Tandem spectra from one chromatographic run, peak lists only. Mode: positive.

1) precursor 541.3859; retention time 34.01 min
<pre>
- 270.1604	3
- 343.1894	9
- 428.2902	19
- 429.2947	5
- 456.2885	4
- 499.3198	76
- 500.3225	28
- 501.3272	8
- 523.3765	6
- 541.3877	100
</pre>

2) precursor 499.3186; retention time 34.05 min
<pre>
- 186.0659	2
- 225.0647	2
- 227.1053	2
- 270.1595	21
- 271.1638	4
- 287.1057	2
- 299.1637	2
- 382.2202	3
- 497.3881	2
- 499.3194	100
</pre>

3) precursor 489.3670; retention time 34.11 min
<pre>
- 101.0712	9
- 107.0583	4
- 331.2253	87
- 332.2290	19
- 415.2936	14
- 416.2982	3
- 487.3608	4
- 489.3678	100
</pre>

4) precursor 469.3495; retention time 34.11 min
<pre>
- 85.0763	20
- 153.1272	2
- 197.1545	1
- 249.2213	1
- 267.2332	3
- 281.2485	2
- 309.2436	2
- 393.3154	2
- 467.3727	8
- 469.3507	100
</pre>

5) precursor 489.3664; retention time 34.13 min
<pre>
- 101.0716	4
- 107.0585	3
- 331.2253	86
- 332.2288	19
- 415.2937	14
- 416.2975	3
- 487.3590	5
- 489.3680	100
</pre>

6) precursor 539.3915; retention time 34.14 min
<pre>
- 250.0746	3
- 251.0810	1
- 428.2913	1
- 499.3193	11
- 500.3222	4
- 501.3316	2
- 539.3929	100
</pre>

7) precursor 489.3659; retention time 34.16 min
<pre>
- 101.0714	4
- 107.0583	3
- 331.2251	91
- 332.2293	20
- 415.2953	19
- 416.2969	4
- 487.3555	4
- 489.3678	100
</pre>

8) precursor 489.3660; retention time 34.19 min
<pre>
- 73.0281	4
- 101.0718	4
- 331.2252	91
- 332.2285	21
- 415.2945	15
- 416.2973	4
- 487.3608	5
- 489.3672	100
</pre>

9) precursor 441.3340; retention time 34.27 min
<pre>
- 203.0808	4
- 220.0613	36
- 221.0622	4
- 243.1365	6
- 328.2352	8
- 329.2434	8
- 403.3174	8
- 423.3264	9
- 439.3172	6
- 441.3340	100
</pre>

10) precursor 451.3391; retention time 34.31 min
<pre>
- 101.0704	1
- 213.0655	1
- 301.1414	4
- 365.2365	1
- 413.2654	7
- 414.2715	1
- 449.2035	1
- 449.3306	1
- 449.3723	1
- 451.3401	100
</pre>

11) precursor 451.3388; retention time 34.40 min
<pre>
- 189.0150	1
- 256.2631	1
- 301.1391	2
- 323.1657	1
- 337.2899	1
- 411.2719	1
- 413.2665	4
- 414.2711	1
- 448.3935	1
- 451.3404	100
</pre>

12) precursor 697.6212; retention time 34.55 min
<pre>
- 360.2882	100
- 360.3247	33
- 361.2921	23
- 361.3281	7
</pre>

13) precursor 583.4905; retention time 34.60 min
<pre>
- 89.0600	2
- 91.0554	2
- 221.1535	2
- 335.3058	3
- 473.3188	2
- 580.4256	2
- 581.3411	1
- 581.4022	2
- 581.4347	2
- 583.4922	100
</pre>

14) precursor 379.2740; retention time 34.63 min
<pre>
- 195.0920	2
- 198.0791	2
- 210.0790	6
- 211.0863	3
- 226.2153	2
- 256.2642	31
- 257.2669	5
- 338.3422	45
- 339.3481	10
- 379.2751	100
</pre>

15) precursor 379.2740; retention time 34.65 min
<pre>
- 89.0607	1
- 195.0922	2
- 210.0803	7
- 234.1155	1
- 256.2636	18
- 257.2681	4
- 338.3423	20
- 339.3438	4
- 340.3455	1
- 379.2752	100
</pre>

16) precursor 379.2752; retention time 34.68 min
<pre>
- 70.0659	1
- 195.0920	1
- 198.0809	2
- 210.0786	4
- 211.0872	1
- 226.2176	1
- 256.2640	10
- 338.3432	9
- 339.3468	2
- 379.2753	100
</pre>

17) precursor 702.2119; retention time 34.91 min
<pre>
- 223.0643	28
- 281.0522	17
- 285.0104	17
- 299.0626	25
- 341.0184	21
- 355.0706	100
- 356.0713	37
- 357.0689	23
- 359.0290	35
- 429.0892	19
</pre>

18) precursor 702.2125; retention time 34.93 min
<pre>
- 223.0641	25
- 281.0519	15
- 285.0110	16
- 299.0629	24
- 341.0190	19
- 355.0708	100
- 356.0716	32
- 357.0693	22
- 359.0295	39
- 429.0897	18
</pre>

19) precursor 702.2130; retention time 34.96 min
<pre>
- 223.0641	26
- 281.0516	18
- 285.0104	20
- 299.0629	25
- 341.0185	21
- 355.0705	100
- 356.0716	38
- 357.0687	21
- 359.0288	39
- 429.0897	19
</pre>

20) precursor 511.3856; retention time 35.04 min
<pre>
- 190.1207	48
- 217.1317	39
- 218.1396	100
- 219.1446	11
- 406.3482	6
- 441.2987	13
- 442.3000	8
- 448.3950	6
- 471.3053	6
- 509.3814	17
</pre>

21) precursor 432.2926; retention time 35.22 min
<pre>
- 350.2157	100
- 351.2194	25
- 352.2159	6
- 432.2939	21
</pre>

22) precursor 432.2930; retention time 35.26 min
<pre>
- 350.2153	100
- 351.2188	24
- 352.2140	6
- 432.2939	21
</pre>

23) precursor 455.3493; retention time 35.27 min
<pre>
- 84.0820	4
- 88.0764	3
- 195.1952	3
- 301.1425	7
- 342.2527	7
- 413.2627	8
- 415.2769	4
- 453.2593	7
- 453.3511	4
- 455.3497	100
</pre>

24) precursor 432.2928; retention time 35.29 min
<pre>
- 350.2155	100
- 351.2189	24
- 352.2153	6
- 432.2940	24
</pre>

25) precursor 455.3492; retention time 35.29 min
<pre>
- 71.0599	5
- 189.0172	6
- 208.2052	3
- 233.1520	3
- 262.1100	3
- 301.1416	4
- 413.2671	22
- 414.2650	6
- 414.2728	6
- 455.3505	100
</pre>

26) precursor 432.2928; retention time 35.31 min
<pre>
- 350.2155	100
- 351.2189	23
- 352.2159	6
- 432.2942	25
</pre>

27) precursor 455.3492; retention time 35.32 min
<pre>
- 71.0850	4
- 101.0724	5
- 112.0372	4
- 189.0153	4
- 194.1915	8
- 301.1415	6
- 370.2426	4
- 413.2670	7
- 437.3401	5
- 455.3513	100
</pre>

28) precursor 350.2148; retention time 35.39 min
<pre>
- 73.0471	4
- 81.0708	7
- 101.0694	4
- 211.0866	6
- 211.1274	4
- 217.0793	5
- 289.2237	4
- 303.1791	4
- 348.1751	4
- 350.2161	100
</pre>

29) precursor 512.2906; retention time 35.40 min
<pre>
- 221.1534	22
- 222.1587	6
- 392.3278	5
- 393.3390	3
- 398.2245	5
- 441.2960	9
- 468.3026	75
- 469.3051	24
- 510.5051	6
- 512.2908	100
</pre>

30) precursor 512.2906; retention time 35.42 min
<pre>
- 84.0797	4
- 221.1532	11
- 392.3291	7
- 393.3347	5
- 441.2969	8
- 468.2613	4
- 468.3025	94
- 469.3072	32
- 470.3075	5
- 512.2928	100
</pre>

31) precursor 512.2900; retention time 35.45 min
<pre>
- 221.1537	6
- 371.2221	4
- 392.3314	8
- 398.2232	4
- 441.3011	4
- 468.3017	75
- 469.3054	28
- 470.3128	5
- 510.5026	6
- 512.2924	100
</pre>

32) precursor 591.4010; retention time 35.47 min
<pre>
- 197.0711	4
- 371.2174	8
- 477.3167	6
- 494.2169	17
- 496.2136	5
- 559.3770	100
- 560.3807	23
- 561.3831	7
- 589.3834	3
- 589.4241	7
</pre>

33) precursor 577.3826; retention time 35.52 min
<pre>
- 281.0772	68
- 311.1966	93
- 351.1926	89
- 352.1628	31
- 353.2069	28
- 441.2966	34
- 443.3113	34
- 465.2967	28
- 575.4128	27
- 577.3865	100
</pre>

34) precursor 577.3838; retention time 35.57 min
<pre>
- 281.0767	64
- 311.1962	100
- 312.1996	20
- 351.1930	26
- 353.1703	16
- 353.2048	21
- 421.3060	15
- 441.2993	15
- 465.2965	18
- 577.3852	96
</pre>

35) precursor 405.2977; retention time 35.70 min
<pre>
- 101.0711	11
- 198.0785	10
- 211.0873	19
- 221.1161	6
- 251.1633	9
- 291.1932	50
- 293.1674	6
- 305.2087	12
- 335.2260	7
- 405.2941	100
</pre>

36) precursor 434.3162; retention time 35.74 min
<pre>
- 293.2485	10
- 350.2154	100
- 351.2188	29
- 352.2140	7
- 432.2942	20
</pre>

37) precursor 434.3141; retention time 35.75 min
<pre>
- 275.2377	4
- 293.2483	18
- 294.2511	4
- 350.2156	100
- 351.2191	30
- 352.2163	8
- 432.2942	20
- 434.3079	5
</pre>

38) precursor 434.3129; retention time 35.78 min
<pre>
- 275.2380	6
- 293.2480	33
- 294.2509	7
- 350.2155	100
- 351.2189	31
- 352.2287	12
- 432.2945	19
- 434.3079	10
</pre>

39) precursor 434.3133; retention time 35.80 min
<pre>
- 275.2377	9
- 293.2485	41
- 294.2516	11
- 309.2258	6
- 350.2154	100
- 351.2193	29
- 352.2148	8
- 352.2304	14
- 432.2943	19
- 434.3083	12
</pre>

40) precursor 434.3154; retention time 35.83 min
<pre>
- 83.0858	5
- 113.0963	4
- 275.2378	9
- 293.2480	46
- 294.2506	8
- 350.2157	100
- 351.2188	28
- 352.2297	15
- 432.2939	18
- 434.3093	12
</pre>

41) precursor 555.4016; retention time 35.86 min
<pre>
- 101.0703	10
- 247.1323	8
- 279.8989	8
- 419.3162	15
- 420.3174	6
- 485.2831	8
- 552.6351	9
- 553.3997	5
- 553.6430	5
- 555.4042	100
</pre>

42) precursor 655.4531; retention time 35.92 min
<pre>
- 117.0911	5
- 333.2411	100
- 334.2437	16
- 345.2039	13
- 346.2073	4
- 442.2257	14
- 637.4427	6
- 653.4401	29
- 653.5332	8
- 655.4556	37
</pre>

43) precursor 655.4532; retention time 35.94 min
<pre>
- 101.0707	4
- 117.0920	4
- 333.2408	100
- 334.2443	19
- 345.2049	13
- 346.2078	4
- 442.2265	6
- 653.4401	30
- 653.5369	4
- 655.4567	28
</pre>

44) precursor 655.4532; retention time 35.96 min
<pre>
- 89.0605	4
- 101.0713	4
- 333.2411	100
- 334.2442	18
- 345.2046	14
- 447.2934	3
- 541.3494	4
- 653.4406	29
- 653.5372	6
- 655.4553	36
</pre>

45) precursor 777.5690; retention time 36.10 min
<pre>
- 81.0312	2
- 87.0441	1
- 97.0643	2
- 99.0807	2
- 101.0596	2
- 103.0757	2
- 115.0758	2
- 117.0908	2
- 593.3894	2
- 777.5716	100
</pre>

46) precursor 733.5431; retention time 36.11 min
<pre>
- 59.0487	1
- 73.0285	1
- 89.0600	1
- 99.0808	1
- 103.0753	1
- 115.0756	1
- 117.0911	1
- 491.3207	1
- 691.5134	1
- 733.5458	100
</pre>

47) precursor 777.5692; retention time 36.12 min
<pre>
- 81.0313	1
- 87.0444	1
- 89.0599	1
- 103.0756	2
- 117.0919	1
- 491.3215	1
- 549.3626	1
- 607.4064	1
- 665.4465	1
- 777.5717	100
</pre>

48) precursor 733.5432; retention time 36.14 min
<pre>
- 59.0487	1
- 81.0319	1
- 87.0445	1
- 89.0601	1
- 99.0807	1
- 103.0758	1
- 733.5457	100
</pre>

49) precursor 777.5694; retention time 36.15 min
<pre>
- 59.0494	1
- 81.0311	1
- 89.0601	1
- 99.0812	1
- 103.0762	1
- 115.0760	1
- 117.0917	1
- 433.2769	1
- 651.4301	1
- 777.5720	100
</pre>

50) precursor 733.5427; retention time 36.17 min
<pre>
- 89.0603	1
- 117.0910	1
- 733.5458	100
</pre>

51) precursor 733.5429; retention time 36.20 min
<pre>
- 89.0596	1
- 99.0804	1
- 733.5453	100
</pre>

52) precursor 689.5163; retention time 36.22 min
<pre>
- 619.5277	1
- 689.5190	100
</pre>

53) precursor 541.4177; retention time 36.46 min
<pre>
- 89.0605	1
- 101.0710	1
- 226.9498	1
- 343.2235	1
- 425.2650	1
- 470.3337	1
- 510.8461	1
- 538.5345	1
- 539.4295	18
- 541.4105	100
</pre>

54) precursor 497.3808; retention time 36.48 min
<pre>
- 89.0605	1
- 158.9659	1
- 293.2504	1
- 345.2167	1
- 426.3689	1
- 495.4036	16
- 495.4396	1
- 495.5677	1
- 497.3829	100
</pre>

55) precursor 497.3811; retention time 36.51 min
<pre>
- 84.0806	1
- 101.0703	2
- 226.9525	1
- 267.2155	1
- 293.2489	1
- 385.2540	1
- 457.3318	1
- 495.3607	1
- 495.4037	14
- 497.3829	100
</pre>

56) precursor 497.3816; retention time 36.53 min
<pre>
- 90.9774	2
- 101.0701	1
- 134.1053	1
- 221.0650	1
- 226.9520	2
- 457.3246	1
- 494.4710	1
- 494.5644	1
- 495.4030	16
- 497.3834	100
</pre>

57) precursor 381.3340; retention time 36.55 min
<pre>
- 90.9764	7
- 195.1235	4
- 197.0693	4
- 198.0806	4
- 199.9658	53
- 200.9665	7
- 211.0877	25
- 316.1953	4
- 379.2756	12
- 381.3345	100
</pre>

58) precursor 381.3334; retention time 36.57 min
<pre>
- 71.0852	3
- 88.0780	3
- 177.0131	4
- 199.9658	64
- 211.0854	7
- 233.1135	5
- 245.1525	4
- 379.2098	3
- 379.2726	10
- 381.3341	100
</pre>

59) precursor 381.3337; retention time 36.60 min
<pre>
- 90.9755	3
- 174.9042	2
- 175.0323	3
- 199.9662	28
- 200.9695	7
- 201.9632	4
- 211.0879	6
- 279.0959	3
- 379.2775	4
- 381.3344	100
</pre>

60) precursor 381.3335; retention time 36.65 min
<pre>
- 90.9770	5
- 106.9715	3
- 149.1321	3
- 165.9818	2
- 198.0784	4
- 199.9667	54
- 200.9694	6
- 201.9621	4
- 217.1050	3
- 381.3343	100
</pre>

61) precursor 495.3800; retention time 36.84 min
<pre>
- 85.0999	15
- 89.0590	10
- 90.9765	10
- 197.0704	11
- 204.1757	11
- 293.2495	22
- 366.2486	15
- 368.2971	14
- 477.3727	16
- 495.3820	100
</pre>

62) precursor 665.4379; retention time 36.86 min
<pre>
- 311.2946	7
- 495.2660	21
- 496.2699	9
- 551.3311	11
- 552.3427	100
- 553.3466	30
- 554.3479	8
- 621.4507	13
- 639.4224	13
- 665.4400	93
</pre>

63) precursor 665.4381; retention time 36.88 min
<pre>
- 495.2666	10
- 551.3282	4
- 552.3433	90
- 553.3470	32
- 554.3507	7
- 621.4509	9
- 622.4536	5
- 639.4260	6
- 640.4305	3
- 665.4407	100
</pre>

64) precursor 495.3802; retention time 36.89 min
<pre>
- 85.1021	7
- 101.0703	7
- 190.1595	10
- 246.2210	5
- 382.2852	9
- 492.4553	6
- 493.2223	8
- 493.2626	6
- 493.4587	5
- 495.3825	100
</pre>

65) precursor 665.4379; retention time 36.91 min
<pre>
- 468.2491	4
- 495.2685	5
- 551.3298	3
- 552.3431	94
- 553.3467	35
- 554.3508	8
- 621.4500	12
- 622.4528	7
- 639.4236	5
- 665.4404	100
</pre>

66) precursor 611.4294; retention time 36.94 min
<pre>
- 85.1004	8
- 113.0987	6
- 294.8234	11
- 355.0720	8
- 401.2326	10
- 469.3311	7
- 499.3422	28
- 513.3224	100
- 514.3235	28
- 609.5080	19
</pre>

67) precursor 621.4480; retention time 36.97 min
<pre>
- 59.0487	2
- 85.1009	2
- 87.0454	2
- 88.0754	3
- 89.0588	3
- 102.1261	2
- 579.3848	3
- 619.3809	2
- 619.4404	4
- 621.4510	100
</pre>

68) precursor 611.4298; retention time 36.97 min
<pre>
- 85.1009	12
- 294.8235	9
- 296.8205	6
- 401.2311	6
- 499.3420	33
- 500.3502	6
- 513.3226	100
- 514.3284	33
- 515.3299	12
- 609.5085	10
</pre>

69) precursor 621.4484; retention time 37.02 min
<pre>
- 71.0849	2
- 81.0306	3
- 89.0585	3
- 101.0719	2
- 312.3274	28
- 313.3296	6
- 328.2002	2
- 619.4438	4
- 619.4872	2
- 621.4504	100
</pre>

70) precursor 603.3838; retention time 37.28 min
<pre>
- 89.0596	4
- 312.3271	4
- 369.3016	8
- 391.2827	4
- 469.3305	17
- 470.3349	5
- 535.3979	100
- 536.4019	37
- 537.4044	7
- 601.4612	4
</pre>

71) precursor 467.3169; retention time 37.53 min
<pre>
- 109.0659	10
- 133.0872	14
- 329.1776	19
- 398.4374	10
- 427.2981	17
- 451.3783	11
- 464.4294	22
- 465.3553	17
- 465.3850	13
- 467.3196	100
</pre>

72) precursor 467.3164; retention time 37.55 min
<pre>
- 83.0859	7
- 89.0584	9
- 90.9765	8
- 101.0725	6
- 198.0785	6
- 288.2321	5
- 327.1608	5
- 329.1726	5
- 465.4279	5
- 467.3169	100
</pre>

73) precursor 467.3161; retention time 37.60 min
<pre>
- 81.0686	2
- 90.9762	2
- 215.0353	5
- 219.0593	1
- 333.2390	2
- 386.1988	1
- 387.2084	2
- 465.2339	2
- 465.4316	1
- 467.3170	100
</pre>

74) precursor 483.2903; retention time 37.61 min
<pre>
- 90.9765	45
- 159.0064	65
- 266.2853	85
- 355.3315	66
- 397.2751	50
- 413.2694	58
- 443.3318	48
- 447.3445	100
- 480.4492	44
- 481.2864	46
</pre>

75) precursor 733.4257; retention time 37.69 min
<pre>
- 81.0310	5
- 88.0755	7
- 391.1866	7
- 552.3434	19
- 655.3969	63
- 656.4005	22
- 657.4045	6
- 665.4410	100
- 666.4445	50
- 667.4460	13
</pre>

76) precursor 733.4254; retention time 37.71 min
<pre>
- 391.1868	7
- 552.3447	14
- 553.3483	7
- 655.3961	55
- 656.3998	25
- 665.4411	100
- 666.4432	49
- 667.4459	13
- 695.4504	7
- 730.5916	6
</pre>

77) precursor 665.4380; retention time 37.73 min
<pre>
- 117.0908	4
- 422.2082	4
- 552.3436	67
- 553.3475	27
- 554.3515	7
- 599.4295	7
- 621.4505	8
- 623.4680	13
- 624.4686	6
- 665.4410	100
</pre>

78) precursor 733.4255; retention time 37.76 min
<pre>
- 552.3419	16
- 553.3456	7
- 655.3959	45
- 656.3994	27
- 657.4004	7
- 665.4402	100
- 666.4434	47
- 667.4473	12
- 695.4526	15
- 730.5916	7
</pre>

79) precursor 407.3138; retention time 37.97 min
<pre>
- 251.1621	34
- 252.1678	8
- 265.1782	21
- 284.2959	81
- 285.2982	16
- 319.1868	6
- 333.2035	7
- 366.3743	100
- 367.3765	27
- 407.3132	21
</pre>

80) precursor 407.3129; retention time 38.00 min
<pre>
- 251.1621	48
- 252.1626	6
- 265.1784	19
- 266.1799	9
- 284.2956	73
- 285.2983	17
- 319.1888	8
- 366.3740	100
- 367.3762	25
- 407.3136	24
</pre>

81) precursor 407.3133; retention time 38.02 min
<pre>
- 251.1616	58
- 252.1655	9
- 265.1781	29
- 284.2957	68
- 285.2987	9
- 333.2048	12
- 366.3737	100
- 367.3775	26
- 389.2644	7
- 407.3151	32
</pre>

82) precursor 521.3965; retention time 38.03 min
<pre>
- 90.9772	15
- 214.8901	14
- 226.9506	4
- 299.0599	4
- 326.2217	6
- 366.3758	5
- 483.3487	19
- 483.3831	15
- 484.3490	5
- 521.3972	100
</pre>

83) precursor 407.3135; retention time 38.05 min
<pre>
- 251.1623	60
- 252.1674	9
- 265.1786	27
- 266.1819	7
- 284.2957	75
- 285.2989	13
- 366.3740	100
- 367.3786	25
- 389.2683	7
- 407.3151	25
</pre>

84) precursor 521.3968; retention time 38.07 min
<pre>
- 90.9765	11
- 214.8919	18
- 216.8855	9
- 221.1555	7
- 226.9507	8
- 283.1297	7
- 483.3470	17
- 483.3852	10
- 518.3846	8
- 521.3982	100
</pre>

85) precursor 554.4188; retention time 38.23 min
<pre>
- 71.0849	14
- 235.1310	100
- 236.1346	17
- 289.2140	27
- 331.2246	41
- 332.2262	11
- 349.2369	12
- 551.6336	13
- 552.5536	16
- 554.4197	83
</pre>

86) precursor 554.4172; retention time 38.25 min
<pre>
- 90.9767	7
- 228.1743	8
- 235.1310	100
- 236.1345	21
- 289.2140	23
- 331.2272	19
- 349.2353	12
- 398.2682	13
- 551.6334	10
- 554.4200	65
</pre>

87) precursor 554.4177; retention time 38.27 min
<pre>
- 101.0719	7
- 235.1312	100
- 236.1353	15
- 289.2151	32
- 331.2251	28
- 332.2289	7
- 349.2349	9
- 441.3004	6
- 499.3921	7
- 554.4180	65
</pre>

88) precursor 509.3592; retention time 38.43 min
<pre>
- 71.0854	9
- 85.1019	8
- 133.0853	6
- 207.1008	5
- 244.8428	6
- 350.2840	9
- 469.3355	5
- 471.3447	6
- 507.3489	6
- 509.3605	100
</pre>

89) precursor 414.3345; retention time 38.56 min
<pre>
- 123.1165	51
- 175.1561	31
- 197.0715	33
- 205.0800	38
- 209.0719	69
- 211.0885	97
- 213.0129	63
- 235.1232	30
- 301.1412	79
- 414.3336	100
</pre>

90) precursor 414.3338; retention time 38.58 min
<pre>
- 90.9778	31
- 122.0343	29
- 133.1004	30
- 166.1236	54
- 189.0147	29
- 198.0784	27
- 209.0714	42
- 211.0868	100
- 301.1423	37
- 414.3319	94
</pre>

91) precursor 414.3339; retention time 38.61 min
<pre>
- 90.9762	30
- 122.0329	32
- 189.0155	24
- 198.0797	24
- 207.1408	23
- 211.0871	100
- 213.0119	46
- 231.1955	29
- 301.1366	39
- 414.3278	97
</pre>

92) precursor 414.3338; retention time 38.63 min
<pre>
- 122.0330	100
- 189.0173	56
- 198.0793	50
- 209.0709	39
- 211.0881	75
- 213.0712	27
- 301.1454	46
- 302.1439	35
- 411.3022	37
- 414.3288	100
</pre>

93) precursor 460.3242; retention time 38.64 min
<pre>
- 348.1956	4
- 378.2473	100
- 379.2496	21
- 380.2418	4
- 380.2532	4
- 457.3484	9
- 458.3528	4
- 460.3260	21
</pre>

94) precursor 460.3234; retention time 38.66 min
<pre>
- 338.3397	7
- 378.2467	100
- 379.2510	33
- 380.2480	8
- 457.3534	6
- 460.3251	25
</pre>

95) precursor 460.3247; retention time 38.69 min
<pre>
- 256.2642	4
- 338.3440	3
- 378.2465	100
- 379.2496	18
- 380.2436	9
- 457.3499	6
- 460.3253	24
</pre>

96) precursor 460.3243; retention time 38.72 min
<pre>
- 256.2665	4
- 338.3426	9
- 378.2473	100
- 379.2495	28
- 380.2515	6
- 457.3515	7
- 458.3529	3
- 460.3257	35
</pre>

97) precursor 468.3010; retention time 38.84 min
<pre>
- 212.2355	2
- 239.1521	2
- 398.2266	2
- 401.2230	1
- 414.3325	2
- 427.3037	2
- 429.3141	3
- 452.3844	2
- 465.3796	2
- 468.3015	100
</pre>

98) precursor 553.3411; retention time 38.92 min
<pre>
- 198.1317	9
- 247.0483	24
- 349.2387	17
- 522.2628	47
- 523.2728	10
- 524.2628	13
- 550.6333	36
- 551.5363	8
- 551.6346	28
- 553.3422	100
</pre>

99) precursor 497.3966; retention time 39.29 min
<pre>
- 90.9767	100
- 226.9502	11
- 360.3256	32
- 412.3236	16
- 478.4069	17
- 479.4095	12
- 494.5677	21
- 495.4025	21
- 495.5689	10
- 497.3976	86
</pre>

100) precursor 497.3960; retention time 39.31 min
<pre>
- 90.9762	100
- 360.3248	15
- 412.3195	8
- 429.3329	5
- 455.3328	7
- 478.4080	7
- 494.5690	12
- 495.3010	6
- 495.5700	9
- 497.3984	88
</pre>

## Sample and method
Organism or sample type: Pseudomonas aurantiaca
Acquired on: maXis
Preparation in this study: Cultures grown in DMBgly, KsB, MM9 or R4 media; extracts analysed by LC-MS/MS on a maXis qTOF.
Strain: PB-St2
Medium: KsB
Study: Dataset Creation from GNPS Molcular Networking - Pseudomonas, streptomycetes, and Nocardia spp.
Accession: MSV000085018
